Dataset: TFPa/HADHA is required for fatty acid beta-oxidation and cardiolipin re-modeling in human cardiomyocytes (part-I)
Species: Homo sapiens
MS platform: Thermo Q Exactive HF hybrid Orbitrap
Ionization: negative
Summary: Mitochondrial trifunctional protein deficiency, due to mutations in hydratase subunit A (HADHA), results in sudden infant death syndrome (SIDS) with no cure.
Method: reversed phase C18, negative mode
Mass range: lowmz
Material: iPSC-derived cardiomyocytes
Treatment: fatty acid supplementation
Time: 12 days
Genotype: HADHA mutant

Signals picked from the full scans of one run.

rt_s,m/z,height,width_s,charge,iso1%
192,212.0934,1.9e5,3,-,-
192,287.9945,1.4e5,5,-,-
193,378.2760,1.0e6,15,-,-
193,359.2955,4.2e5,2,-,-
193,641.5738,1.1e6,2,1,54
193,115.9195,1.0e6,5,-,-
193,202.9868,7.4e5,7,-,-
193,418.1729,5.5e5,2,-,-
193,339.1996,4.8e5,3,-,-
193,184.0427,4.5e5,16,-,-
193,223.0196,2.0e5,3,-,-
193,305.0596,1.6e5,4,-,-
194,293.1759,1.1e6,3,-,-
194,325.1841,1.1e6,2,-,-
194,139.0059,1.0e6,3,-,-
194,613.5415,9.8e5,2,-,-
194,104.5833,9.7e5,3,-,-
194,100.8285,9.0e5,2,-,-
194,414.9886,8.5e5,4,-,-
194,420.2964,7.6e5,2,-,-
194,285.2708,7.5e5,2,-,-
194,311.1687,7.4e5,2,-,-
194,246.9811,6.7e5,3,-,-
194,181.0086,4.5e5,2,-,-
194,284.9903,2.6e5,3,-,-
194,381.0091,2.2e5,4,-,-
194,187.0091,2.2e5,5,-,-
194,263.0122,1.9e5,2,-,-
194,316.1039,1.8e5,5,-,-
194,159.9746,8.8e5,14,-,-
194,464.3305,7.6e5,4,-,-
194,433.3352,7.3e5,4,-,-
194,234.9755,4.8e5,5,-,-
194,299.0060,2.4e5,3,-,-
194,159.9779,2.2e5,4,-,-
194,104.8319,1.8e5,2,-,-
194,269.0883,4.1e5,4,-,-
195,119.0239,3.3e5,46,-,-
195,220.0197,2.0e5,3,-,-
196,445.3686,2.1e5,2,-,-
196,212.1289,7.0e5,4,-,-
196,270.2075,2.8e5,2,-,-
196,135.0347,1.7e5,40,-,-
196,157.0510,2.1e5,44,-,-
196,366.2201,1.4e5,2,-,-
196,136.0505,1.4e5,19,-,-
197,156.9800,2.7e5,45,-,-
197,142.0400,2.0e5,45,-,-
197,165.0400,5.6e5,2,-,-
197,385.3114,3.7e5,2,1,29
197,239.0594,3.4e5,2,-,-
197,443.3380,2.0e5,2,1,41
197,121.9428,1.6e5,17,-,-
197,655.1602,1.6e5,2,-,-
198,212.1320,7.8e5,10,-,-
198,297.2798,3.3e5,4,-,-
198,389.2910,2.0e5,22,-,-
198,282.2521,1.6e5,17,-,-
198,457.3172,1.6e5,8,-,-
198,415.2857,1.5e5,2,-,-
198,212.0590,3.6e5,9,-,-
198,122.0347,2.2e5,6,-,-
198,211.2267,1.5e5,4,-,-
199,212.0162,7.8e5,2,-,-
199,141.0000,5.0e5,9,-,-
199,188.9709,2.2e5,24,-,-
199,212.9274,1.4e5,5,-,-
199,192.9579,1.5e5,6,-,-
200,106.0398,5.0e5,11,-,-
200,119.9457,4.0e5,6,-,-
200,115.9195,7.7e5,3,-,-
200,212.0207,6.0e5,5,-,-
200,134.8935,2.1e5,7,-,-
201,393.2951,2.4e5,27,-,-
201,395.2653,1.4e5,3,-,-
201,789.4724,1.4e5,2,-,-
201,815.4885,3.4e5,2,1,58
202,270.2076,3.7e5,2,-,-
203,119.9458,3.9e5,15,-,-
203,212.1338,5.4e5,8,-,-
203,791.4881,4.8e5,6,1,52
203,208.3506,1.4e5,19,-,-
204,127.0001,9.1e5,12,1,4
204,297.2798,6.9e5,3,-,-
204,211.2260,1.5e5,3,-,-
204,107.0238,2.1e5,44,-,-
204,923.5071,1.8e5,3,1,63
205,765.4723,4.8e5,2,1,53
205,112.9844,3.4e5,39,-,-
205,483.3117,2.2e5,2,-,-
205,116.9712,2.1e5,8,-,-
205,211.2299,1.5e5,5,-,-
205,122.0348,2.0e5,17,-,-
206,212.0170,7.6e5,8,1,10
206,461.3640,2.8e5,3,-,-
206,447.3847,1.5e5,2,-,-
207,463.3800,1.4e5,3,-,-
207,741.4728,1.1e6,3,1,59
207,694.4674,4.7e5,2,1,34
208,243.9530,1.5e5,18,-,-
208,115.9195,7.1e5,4,-,-
208,431.3380,6.4e5,2,1,24
208,130.0399,4.1e5,70,1,6
208,141.0000,4.7e5,5,-,-
208,139.0059,2.5e5,5,-,-
208,493.3554,1.4e5,3,-,-
209,841.5039,9.7e5,3,1,48
209,212.0207,6.6e5,7,-,-
209,212.0933,2.6e5,25,-,-
210,401.3273,7.3e5,2,1,26
210,139.0059,2.3e5,2,-,-
210,423.3270,1.8e5,2,-,-
210,387.3120,1.5e5,2,-,-
211,425.3064,2.0e5,2,-,-
211,116.9713,1.8e5,6,-,-
212,212.1277,5.3e5,4,-,-
212,211.2281,1.7e5,8,-,-
212,158.9382,1.3e5,12,-,-
212,212.9264,1.9e5,5,-,-
212,303.2330,1.7e5,19,-,-
212,767.4881,6.7e5,4,1,47
213,144.0556,3.4e5,57,-,-
213,899.5066,2.7e5,4,1,45
213,635.4110,2.7e5,2,-,-
213,791.4879,1.6e5,2,-,-
214,607.4225,1.0e6,3,1,40
214,583.3776,6.0e5,2,1,42
214,679.3181,5.6e5,2,1,35
214,593.4068,3.2e5,3,1,35
214,393.2836,2.6e5,7,1,26
214,875.4633,1.4e5,2,1,26
214,610.3966,1.4e5,2,-,-
214,127.0001,9.2e5,13,-,-
214,431.1395,3.4e5,2,-,-
214,145.0508,1.9e5,47,-,-
214,481.3470,1.6e5,1,-,-
214,423.2907,1.5e5,2,-,-
214,420.3228,1.4e5,6,-,-
215,443.2476,5.7e5,3,1,35
215,491.3755,3.2e5,3,1,34
215,843.5193,6.6e5,4,1,51
215,120.0555,4.6e5,24,-,-
215,957.5100,1.6e5,2,-,-
215,878.4796,1.5e5,2,-,-
216,875.5073,6.4e5,3,1,44
216,118.0399,4.8e5,6,-,-
216,742.5044,4.7e5,2,-,-
216,851.4621,2.2e5,2,1,67
216,861.4916,1.8e5,3,1,23
216,728.4883,1.6e5,2,-,-
216,648.3714,1.4e5,7,-,-
216,212.0590,3.6e5,22,-,-
216,829.4885,1.4e5,4,-,-
217,134.8935,6.3e5,5,-,-
217,434.3385,1.8e5,8,-,-
217,805.4887,1.4e5,3,-,-
217,638.4197,7.3e5,2,1,55
217,675.3908,1.8e5,7,1,24
217,635.2916,1.6e5,2,-,-
217,370.2439,1.5e5,3,-,-
217,212.0523,1.3e5,4,-,-
218,115.9195,9.2e5,4,-,-
218,139.0059,5.7e5,10,-,-
218,867.5200,2.9e5,2,1,51
218,136.8905,2.5e5,4,-,-
218,102.9308,1.6e5,12,-,-
218,586.3275,1.3e5,2,-,-
218,116.9273,9.4e5,22,-,-
218,372.3038,6.6e5,3,1,22
218,382.3329,3.9e5,3,1,29
218,336.3275,1.6e5,3,-,-
218,212.1310,7.9e5,24,-,-
218,419.3198,5.2e5,48,-,-
218,141.0000,5.0e5,11,-,-
218,387.3272,1.7e5,2,-,-
219,851.5066,4.6e5,3,1,52
219,505.3327,3.3e5,2,1,27
219,827.4626,1.9e5,3,-,-
219,493.3610,1.9e5,2,-,-
219,302.0887,1.8e5,7,-,-
219,519.3486,1.4e5,2,-,-
219,313.0785,7.8e5,2,1,19
219,239.0594,5.1e5,2,-,-
219,729.1788,2.6e5,2,1,55
219,166.0396,2.0e5,2,-,-
219,215.8977,1.5e5,16,-,-
219,208.3506,1.4e5,15,-,-
220,223.0278,1.5e5,2,-,-
220,855.5045,6.6e5,4,1,54
220,905.5195,3.3e5,3,1,51
220,805.4887,2.2e5,2,1,36
220,122.0348,2.0e5,2,-,-
220,212.0967,1.4e5,17,-,-
221,1167.7022,1.2e6,3,1,64
221,212.0205,7.0e5,2,-,-
221,158.9382,1.4e5,5,-,-
222,212.1346,4.1e5,4,-,-
222,114.9350,3.3e5,32,-,-
222,116.9333,1.6e5,17,-,-
222,101.9325,4.2e5,20,-,-
